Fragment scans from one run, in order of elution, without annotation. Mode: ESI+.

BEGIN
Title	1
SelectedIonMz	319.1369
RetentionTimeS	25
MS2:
319.137 [100%]
130.050 [5%]
156.079 [5%]
212.076 [5%]
201.075 [5%]
84.082 [5%]
86.096 [4%]
171.065 [4%]
271.164 [4%]
214.110 [4%]
172.096 [4%]
261.124 [3%]
256.129 [3%]
147.076 [3%]
118.066 [3%]
143.119 [3%]
136.080 [3%]
154.088 [3%]
175.120 [3%]
159.096 [3%]
195.073 [3%]
151.089 [3%]
149.079 [3%]
191.085 [3%]
END

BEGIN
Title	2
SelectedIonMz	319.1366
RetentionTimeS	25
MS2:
319.137 [100%]
317.166 [7%]
202.090 [5%]
171.063 [4%]
201.072 [4%]
156.077 [4%]
130.051 [4%]
84.081 [4%]
317.110 [4%]
123.055 [3%]
273.142 [3%]
256.101 [3%]
157.133 [3%]
190.090 [3%]
177.104 [3%]
86.093 [2%]
187.074 [2%]
227.103 [2%]
109.053 [2%]
146.096 [2%]
END

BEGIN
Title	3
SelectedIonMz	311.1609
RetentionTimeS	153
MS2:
311.162 [100%]
193.097 [44%]
211.108 [37%]
112.039 [13%]
293.153 [13%]
309.180 [10%]
120.078 [7%]
111.055 [6%]
83.050 [5%]
151.043 [4%]
212.095 [4%]
209.126 [4%]
101.059 [4%]
210.104 [4%]
275.089 [3%]
233.051 [3%]
129.026 [3%]
END

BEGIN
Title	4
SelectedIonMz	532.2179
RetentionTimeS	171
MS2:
473.144 [100%]
474.149 [26%]
275.092 [12%]
532.218 [8%]
265.087 [5%]
342.111 [5%]
293.081 [5%]
325.108 [4%]
231.066 [4%]
475.148 [4%]
297.113 [4%]
275.056 [3%]
276.096 [2%]
END

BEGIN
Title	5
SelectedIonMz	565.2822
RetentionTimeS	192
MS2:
565.281 [100%]
213.124 [15%]
220.132 [12%]
425.244 [10%]
133.085 [9%]
547.285 [9%]
206.119 [9%]
110.070 [9%]
563.260 [8%]
405.096 [8%]
120.081 [7%]
246.117 [7%]
129.102 [6%]
536.208 [6%]
166.086 [5%]
394.191 [5%]
END

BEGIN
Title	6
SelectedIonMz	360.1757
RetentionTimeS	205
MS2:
360.175 [100%]
86.096 [32%]
126.091 [26%]
313.156 [25%]
99.044 [16%]
215.062 [16%]
331.171 [15%]
357.668 [14%]
83.086 [14%]
133.084 [14%]
297.119 [14%]
261.128 [12%]
233.070 [12%]
196.030 [11%]
150.040 [11%]
246.090 [11%]
207.059 [11%]
214.056 [11%]
358.171 [11%]
179.026 [11%]
136.074 [10%]
120.083 [9%]
205.053 [9%]
93.071 [9%]
END

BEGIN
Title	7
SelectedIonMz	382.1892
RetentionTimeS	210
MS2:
382.188 [100%]
120.080 [10%]
180.102 [7%]
303.140 [6%]
84.079 [6%]
379.681 [6%]
164.072 [6%]
189.043 [5%]
380.177 [5%]
238.107 [5%]
219.077 [5%]
162.095 [5%]
331.176 [5%]
159.093 [5%]
199.124 [5%]
183.151 [5%]
305.155 [4%]
375.200 [4%]
126.090 [4%]
100.039 [4%]
357.173 [4%]
190.048 [4%]
END

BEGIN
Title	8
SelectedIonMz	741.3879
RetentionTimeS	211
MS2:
741.387 [100%]
180.102 [1%]
305.187 [1%]
303.158 [1%]
355.094 [1%]
END

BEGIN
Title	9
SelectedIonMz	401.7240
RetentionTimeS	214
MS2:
274.137 [100%]
347.170 [94%]
89.060 [88%]
99.044 [73%]
349.186 [72%]
133.086 [68%]
87.047 [61%]
189.044 [61%]
391.191 [61%]
305.158 [60%]
277.096 [60%]
196.090 [57%]
287.153 [54%]
400.169 [54%]
399.205 [51%]
393.209 [48%]
233.074 [46%]
148.078 [44%]
400.206 [44%]
206.118 [44%]
295.107 [43%]
180.105 [43%]
276.122 [42%]
303.145 [42%]
226.100 [41%]
155.070 [39%]
END

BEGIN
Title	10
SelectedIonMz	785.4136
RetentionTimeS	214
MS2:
785.414 [100%]
783.331 [1%]
180.101 [1%]
783.270 [1%]
782.292 [1%]
70.066 [1%]
END

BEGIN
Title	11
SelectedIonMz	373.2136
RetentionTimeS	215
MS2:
89.059 [100%]
133.086 [90%]
177.111 [56%]
180.102 [25%]
220.134 [21%]
232.133 [20%]
188.122 [19%]
182.116 [14%]
230.114 [12%]
248.139 [10%]
80.053 [10%]
134.094 [10%]
330.157 [10%]
194.118 [10%]
105.068 [9%]
217.106 [9%]
124.081 [9%]
247.178 [9%]
305.155 [9%]
152.060 [9%]
274.113 [8%]
164.109 [8%]
311.099 [8%]
END

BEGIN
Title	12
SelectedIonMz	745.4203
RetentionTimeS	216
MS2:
745.420 [100%]
END

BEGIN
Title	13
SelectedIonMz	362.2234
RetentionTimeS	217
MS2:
220.133 [100%]
273.124 [33%]
160.112 [21%]
204.062 [20%]
255.114 [19%]
265.188 [18%]
221.136 [16%]
206.115 [16%]
345.216 [14%]
194.115 [14%]
274.127 [13%]
166.086 [12%]
227.120 [11%]
301.119 [11%]
200.092 [9%]
126.090 [8%]
164.106 [8%]
240.106 [8%]
108.084 [8%]
180.102 [8%]
290.145 [7%]
239.078 [7%]
238.166 [7%]
222.118 [7%]
120.082 [6%]
END

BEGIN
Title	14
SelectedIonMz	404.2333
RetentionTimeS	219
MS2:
89.061 [100%]
381.198 [54%]
233.069 [50%]
168.100 [43%]
180.100 [38%]
145.018 [37%]
207.053 [34%]
251.079 [33%]
277.098 [32%]
177.114 [32%]
81.072 [31%]
87.047 [30%]
196.060 [28%]
295.093 [26%]
144.076 [26%]
206.120 [25%]
279.143 [25%]
261.100 [24%]
220.134 [23%]
221.136 [23%]
248.112 [22%]
133.088 [21%]
402.205 [21%]
END

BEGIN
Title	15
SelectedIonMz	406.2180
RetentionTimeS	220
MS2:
406.218 [100%]
89.060 [17%]
180.103 [12%]
133.086 [11%]
217.099 [9%]
292.200 [9%]
162.092 [9%]
166.089 [8%]
262.107 [8%]
281.152 [7%]
168.103 [6%]
136.074 [6%]
126.090 [6%]
147.114 [6%]
315.142 [6%]
108.080 [5%]
120.083 [5%]
332.137 [5%]
END

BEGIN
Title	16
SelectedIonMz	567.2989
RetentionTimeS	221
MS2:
567.299 [100%]
564.291 [7%]
180.103 [7%]
565.291 [7%]
564.790 [6%]
133.088 [4%]
565.791 [3%]
565.381 [3%]
393.214 [2%]
349.182 [2%]
262.138 [2%]
287.110 [2%]
467.145 [2%]
446.206 [2%]
300.136 [2%]
181.104 [2%]
565.206 [2%]
271.108 [2%]
248.087 [2%]
423.200 [2%]
261.132 [2%]
99.045 [2%]
126.092 [1%]
END

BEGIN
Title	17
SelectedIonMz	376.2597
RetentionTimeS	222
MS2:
234.149 [100%]
174.129 [35%]
168.102 [21%]
235.150 [19%]
175.131 [12%]
359.235 [11%]
376.255 [10%]
251.178 [8%]
169.106 [7%]
190.161 [7%]
216.139 [6%]
161.119 [6%]
206.115 [5%]
299.210 [5%]
126.093 [5%]
180.097 [5%]
264.085 [5%]
132.080 [5%]
END

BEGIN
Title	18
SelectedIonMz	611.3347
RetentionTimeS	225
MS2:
611.334 [100%]
470.265 [60%]
345.182 [44%]
486.260 [42%]
471.270 [20%]
487.264 [12%]
346.185 [11%]
608.315 [6%]
609.321 [5%]
344.173 [4%]
343.168 [4%]
472.273 [4%]
166.086 [4%]
608.820 [3%]
180.100 [3%]
142.088 [2%]
593.336 [2%]
393.209 [2%]
133.086 [2%]
347.187 [2%]
488.264 [2%]
END

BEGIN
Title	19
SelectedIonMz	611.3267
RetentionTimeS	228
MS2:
611.325 [100%]
608.315 [10%]
608.817 [5%]
609.317 [3%]
133.086 [3%]
345.179 [2%]
486.259 [2%]
305.159 [1%]
89.059 [1%]
437.236 [1%]
609.817 [1%]
261.132 [1%]
393.208 [1%]
470.262 [1%]
287.147 [1%]
349.183 [1%]
481.258 [1%]
217.105 [1%]
155.070 [1%]
344.171 [1%]
177.112 [1%]
487.257 [1%]
END

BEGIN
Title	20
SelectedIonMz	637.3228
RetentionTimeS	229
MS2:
344.173 [100%]
637.322 [42%]
343.166 [36%]
345.176 [21%]
469.257 [18%]
512.239 [13%]
470.261 [6%]
513.242 [4%]
633.840 [4%]
634.340 [3%]
346.179 [3%]
468.249 [2%]
END

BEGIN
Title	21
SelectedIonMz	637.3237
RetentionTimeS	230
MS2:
344.173 [100%]
343.167 [36%]
637.323 [35%]
345.177 [23%]
633.839 [22%]
634.342 [20%]
469.257 [16%]
512.238 [12%]
634.844 [6%]
470.262 [5%]
513.242 [4%]
510.222 [4%]
271.147 [2%]
346.178 [2%]
635.335 [2%]
END

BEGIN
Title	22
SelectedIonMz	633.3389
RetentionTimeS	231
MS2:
633.338 [100%]
630.329 [10%]
630.831 [6%]
133.085 [3%]
89.059 [3%]
631.331 [2%]
437.234 [2%]
349.185 [2%]
393.210 [2%]
481.260 [1%]
305.158 [1%]
177.113 [1%]
261.130 [1%]
525.289 [1%]
343.163 [1%]
217.104 [1%]
344.172 [1%]
155.071 [1%]
180.100 [1%]
631.835 [1%]
350.188 [1%]
287.150 [1%]
306.163 [1%]
END

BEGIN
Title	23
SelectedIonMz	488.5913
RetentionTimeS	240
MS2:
345.145 [100%]
474.359 [54%]
488.590 [54%]
180.103 [29%]
346.147 [26%]
481.264 [14%]
437.237 [13%]
486.581 [12%]
126.091 [10%]
486.918 [9%]
133.087 [8%]
393.209 [8%]
327.138 [7%]
305.158 [7%]
285.124 [7%]
475.360 [7%]
277.102 [7%]
210.130 [6%]
349.184 [6%]
168.104 [6%]
347.157 [6%]
321.124 [5%]
174.091 [5%]
251.081 [5%]
217.102 [4%]
329.140 [4%]
177.114 [4%]
181.103 [4%]
128.070 [4%]
261.136 [4%]
438.233 [4%]
301.155 [4%]
322.125 [4%]
198.050 [4%]
426.715 [4%]
162.092 [4%]
END

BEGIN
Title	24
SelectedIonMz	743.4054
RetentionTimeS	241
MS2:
743.403 [100%]
740.395 [8%]
740.896 [6%]
133.086 [4%]
741.395 [4%]
89.060 [3%]
177.112 [2%]
525.288 [2%]
437.234 [2%]
393.209 [2%]
481.259 [2%]
741.898 [2%]
349.182 [2%]
433.280 [1%]
593.333 [1%]
305.157 [1%]
569.310 [1%]
261.131 [1%]
180.101 [1%]
468.247 [1%]
87.043 [1%]
217.104 [1%]
111.045 [1%]
594.339 [1%]
434.282 [1%]
526.296 [1%]
595.337 [1%]
482.263 [1%]
438.239 [1%]
331.177 [1%]
657.373 [1%]
613.347 [1%]
375.202 [1%]
175.094 [1%]
END

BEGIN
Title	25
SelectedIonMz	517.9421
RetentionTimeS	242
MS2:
398.344 [100%]
399.345 [37%]
517.944 [29%]
500.276 [19%]
375.194 [16%]
481.260 [11%]
89.060 [10%]
180.104 [10%]
516.269 [10%]
349.189 [8%]
437.236 [7%]
166.088 [7%]
501.279 [6%]
393.212 [6%]
376.196 [6%]
177.112 [4%]
400.343 [4%]
357.182 [4%]
133.084 [4%]
210.119 [3%]
261.132 [3%]
129.058 [3%]
168.103 [3%]
374.183 [3%]
305.158 [3%]
83.085 [3%]
156.081 [3%]
515.935 [3%]
111.046 [3%]
233.070 [3%]
116.071 [3%]
126.090 [3%]
303.170 [3%]
301.154 [3%]
END

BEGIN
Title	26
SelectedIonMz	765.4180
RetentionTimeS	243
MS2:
765.417 [100%]
762.409 [8%]
133.086 [6%]
762.906 [4%]
89.061 [4%]
525.288 [3%]
393.213 [2%]
763.407 [2%]
481.260 [2%]
437.236 [2%]
569.316 [2%]
349.182 [2%]
177.111 [2%]
180.103 [2%]
763.902 [2%]
305.160 [1%]
87.046 [1%]
261.132 [1%]
613.348 [1%]
155.073 [1%]
131.070 [1%]
526.290 [1%]
596.354 [1%]
287.144 [1%]
175.096 [1%]
168.100 [1%]
134.090 [1%]
419.227 [1%]
303.170 [1%]
243.120 [1%]
593.313 [1%]
762.292 [1%]
463.246 [1%]
144.079 [1%]
507.269 [1%]
END

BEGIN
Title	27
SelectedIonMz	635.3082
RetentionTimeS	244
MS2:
510.223 [100%]
511.226 [34%]
635.305 [34%]
343.128 [30%]
180.103 [7%]
344.133 [7%]
267.171 [5%]
512.229 [5%]
303.167 [5%]
371.112 [3%]
178.085 [3%]
250.150 [3%]
130.061 [3%]
450.206 [3%]
326.134 [3%]
633.329 [3%]
148.076 [3%]
347.159 [3%]
517.947 [3%]
518.272 [2%]
166.083 [2%]
386.189 [2%]
633.248 [2%]
632.271 [2%]
END

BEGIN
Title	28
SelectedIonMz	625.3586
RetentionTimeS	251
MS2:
622.029 [100%]
468.249 [39%]
593.333 [33%]
623.032 [25%]
344.174 [16%]
594.337 [14%]
540.006 [14%]
469.253 [12%]
477.990 [5%]
301.155 [5%]
558.016 [4%]
343.166 [4%]
345.178 [3%]
475.995 [3%]
541.008 [3%]
329.150 [3%]
466.236 [3%]
455.989 [3%]
393.971 [2%]
595.340 [2%]
END

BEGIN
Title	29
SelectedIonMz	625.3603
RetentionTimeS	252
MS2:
622.028 [100%]
468.250 [45%]
593.333 [31%]
623.032 [25%]
344.174 [19%]
469.253 [14%]
540.006 [13%]
594.336 [12%]
301.156 [8%]
343.166 [7%]
477.989 [5%]
345.176 [5%]
558.017 [4%]
470.258 [3%]
393.972 [3%]
329.150 [3%]
475.996 [3%]
466.235 [3%]
541.007 [3%]
180.102 [2%]
413.980 [2%]
END

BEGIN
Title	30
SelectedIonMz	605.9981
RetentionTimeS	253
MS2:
605.993 [100%]
180.103 [42%]
303.170 [21%]
569.320 [12%]
604.322 [12%]
315.133 [12%]
603.986 [11%]
133.086 [11%]
89.059 [10%]
525.287 [10%]
301.154 [7%]
177.114 [7%]
349.186 [6%]
168.104 [6%]
393.211 [6%]
481.258 [5%]
87.045 [5%]
359.185 [5%]
358.176 [4%]
111.048 [4%]
126.094 [4%]
437.240 [4%]
526.292 [4%]
305.157 [4%]
482.226 [4%]
304.174 [4%]
482.263 [3%]
313.120 [3%]
551.311 [3%]
389.172 [3%]
438.227 [3%]
316.129 [3%]
END

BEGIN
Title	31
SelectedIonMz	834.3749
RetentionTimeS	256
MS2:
180.102 [100%]
530.197 [17%]
305.187 [13%]
181.105 [12%]
531.198 [5%]
306.190 [2%]
532.199 [2%]
END

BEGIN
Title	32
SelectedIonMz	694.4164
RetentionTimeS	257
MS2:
593.334 [100%]
468.250 [58%]
594.336 [44%]
402.239 [33%]
344.174 [27%]
469.253 [26%]
386.241 [11%]
301.154 [11%]
595.342 [9%]
343.168 [8%]
403.239 [8%]
180.104 [7%]
384.228 [6%]
692.395 [6%]
303.170 [5%]
470.257 [5%]
674.395 [4%]
289.153 [3%]
345.176 [3%]
329.154 [3%]
387.250 [3%]
302.157 [3%]
266.105 [3%]
443.246 [3%]
259.144 [3%]
456.250 [2%]
676.397 [2%]
260.149 [2%]
325.158 [2%]
331.161 [2%]
436.222 [2%]
591.322 [2%]
593.242 [2%]
END

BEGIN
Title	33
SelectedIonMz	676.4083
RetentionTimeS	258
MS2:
386.244 [100%]
595.349 [21%]
387.247 [18%]
384.228 [16%]
470.265 [13%]
261.160 [9%]
260.152 [8%]
596.353 [6%]
344.171 [5%]
593.333 [5%]
468.251 [4%]
343.165 [3%]
385.231 [3%]
345.180 [3%]
471.271 [2%]
END

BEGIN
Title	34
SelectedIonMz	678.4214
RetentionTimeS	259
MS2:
386.244 [100%]
387.247 [26%]
595.350 [17%]
470.266 [16%]
261.160 [9%]
596.352 [6%]
345.182 [6%]
471.270 [5%]
388.249 [3%]
END

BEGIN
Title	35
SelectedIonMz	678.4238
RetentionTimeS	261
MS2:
386.244 [100%]
387.247 [30%]
384.229 [18%]
595.350 [14%]
261.160 [13%]
260.152 [12%]
470.264 [11%]
343.167 [10%]
593.336 [10%]
344.173 [9%]
345.181 [8%]
468.249 [7%]
471.270 [5%]
596.358 [4%]
388.250 [4%]
385.230 [4%]
180.100 [4%]
469.252 [4%]
594.336 [3%]
676.406 [3%]
262.164 [2%]
303.172 [2%]
120.081 [2%]
END

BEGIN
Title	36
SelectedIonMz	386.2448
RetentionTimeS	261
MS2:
261.160 [100%]
386.243 [66%]
260.153 [31%]
213.166 [20%]
218.119 [19%]
262.167 [16%]
99.045 [10%]
201.138 [7%]
244.136 [7%]
168.100 [7%]
303.173 [6%]
186.089 [6%]
173.129 [6%]
351.233 [6%]
211.146 [5%]
162.102 [5%]
180.100 [5%]
219.129 [5%]
188.128 [5%]
171.115 [5%]
286.197 [5%]
243.151 [4%]
185.131 [4%]
187.109 [4%]
273.189 [4%]
223.149 [4%]
255.175 [4%]
END

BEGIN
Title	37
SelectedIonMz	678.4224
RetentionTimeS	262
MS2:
386.244 [100%]
387.247 [28%]
595.349 [13%]
470.265 [12%]
261.161 [12%]
345.181 [5%]
596.354 [5%]
471.269 [4%]
388.251 [3%]
260.153 [2%]
END

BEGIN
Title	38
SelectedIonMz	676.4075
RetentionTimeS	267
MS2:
676.407 [100%]
551.324 [12%]
552.327 [4%]
259.145 [2%]
674.388 [2%]
426.241 [1%]
384.226 [1%]
180.100 [1%]
553.335 [1%]
491.305 [1%]
343.166 [1%]
550.312 [1%]
466.233 [1%]
533.313 [1%]
END

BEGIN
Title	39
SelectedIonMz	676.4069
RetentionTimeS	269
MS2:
676.407 [100%]
551.325 [14%]
552.327 [5%]
382.214 [4%]
259.145 [3%]
466.233 [2%]
384.226 [2%]
426.236 [1%]
591.313 [1%]
593.331 [1%]
180.101 [1%]
553.331 [1%]
383.214 [1%]
522.299 [1%]
343.172 [1%]
533.323 [1%]
592.323 [1%]
468.249 [1%]
508.284 [1%]
515.304 [1%]
534.311 [1%]
260.146 [1%]
467.234 [1%]
386.252 [1%]
END

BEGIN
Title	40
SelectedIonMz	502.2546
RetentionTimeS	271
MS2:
345.145 [100%]
382.348 [22%]
346.147 [16%]
180.104 [9%]
377.108 [7%]
144.098 [7%]
285.126 [6%]
126.091 [6%]
160.075 [6%]
467.207 [5%]
168.106 [5%]
149.096 [5%]
107.084 [4%]
313.168 [4%]
347.151 [4%]
500.204 [4%]
107.050 [4%]
378.107 [4%]
END

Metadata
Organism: Homo sapiens
Instrument: maXis
Preparation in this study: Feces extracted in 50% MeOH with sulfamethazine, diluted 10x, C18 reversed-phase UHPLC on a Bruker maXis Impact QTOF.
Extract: 50% methanol
Clinical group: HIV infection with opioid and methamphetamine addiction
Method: C18 RP-UHPLC, Bruker maXis Impact
Treatment: no buffer
Material: feces
Study: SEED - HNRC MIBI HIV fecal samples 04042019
